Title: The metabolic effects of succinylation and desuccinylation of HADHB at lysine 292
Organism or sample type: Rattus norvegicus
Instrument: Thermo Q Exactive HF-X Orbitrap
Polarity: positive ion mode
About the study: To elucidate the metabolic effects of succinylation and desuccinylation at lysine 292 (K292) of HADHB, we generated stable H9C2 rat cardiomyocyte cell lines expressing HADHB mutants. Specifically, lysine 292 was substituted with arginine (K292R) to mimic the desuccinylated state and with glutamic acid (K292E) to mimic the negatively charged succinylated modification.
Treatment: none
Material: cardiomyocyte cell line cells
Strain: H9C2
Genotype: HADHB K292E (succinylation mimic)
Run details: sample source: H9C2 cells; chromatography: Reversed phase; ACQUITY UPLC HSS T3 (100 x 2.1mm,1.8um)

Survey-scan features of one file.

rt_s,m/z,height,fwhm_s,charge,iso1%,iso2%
413,125.0000,1.2e6,4,-,-,-
413,703.6524,1.1e6,7,-,-,-
413,81.5073,8.8e5,5,-,-,-
413,792.5953,4.7e6,8,-,-,-
413,781.5615,3.5e6,10,-,-,-
413,120.1020,1.6e6,7,-,-,-
413,123.0805,1.5e6,5,-,-,-
413,297.1706,1.4e6,3,-,-,-
413,844.6746,1.4e6,5,-,-,-
413,190.1502,1.3e6,7,-,-,-
413,78.2852,1.2e6,8,-,-,-
414,242.2841,7.6e6,19,1,16,-
414,725.5279,6.1e6,11,-,-,-
414,924.7126,2.4e6,6,1,71,-
414,295.2275,2.4e6,3,-,-,-
414,214.2164,1.9e6,4,-,-,-
414,258.2427,1.9e6,4,-,-,-
414,120.0658,1.9e6,7,-,-,-
414,558.4326,1.7e6,4,-,-,-
414,282.2794,1.6e6,9,-,-,-
414,678.5087,1.5e6,4,-,-,-
414,818.5983,1.4e6,4,-,-,-
414,158.1540,1.0e6,4,-,-,-
415,221.1169,7.2e6,4,-,-,-
415,294.2065,6.2e6,4,-,-,-
415,161.0959,3.3e6,4,-,-,-
415,130.5854,2.9e6,5,-,-,-
415,203.1067,2.1e6,3,-,-,-
415,130.5914,2.1e6,5,-,-,-
415,122.0967,1.8e6,10,-,-,-
415,405.4808,1.1e6,4,-,-,-
416,530.3224,8.8e6,8,1,30,-
416,748.5187,7.8e6,15,-,-,-
416,460.2805,3.3e6,3,-,-,-
416,410.3110,2.6e6,3,-,-,-
416,312.3247,7.6e6,7,-,-,-
416,391.2854,5.1e6,39,-,-,-
416,277.1794,2.2e6,4,-,-,-
416,326.3414,1.7e6,5,-,-,-
417,593.3667,6.9e6,6,1,39,-
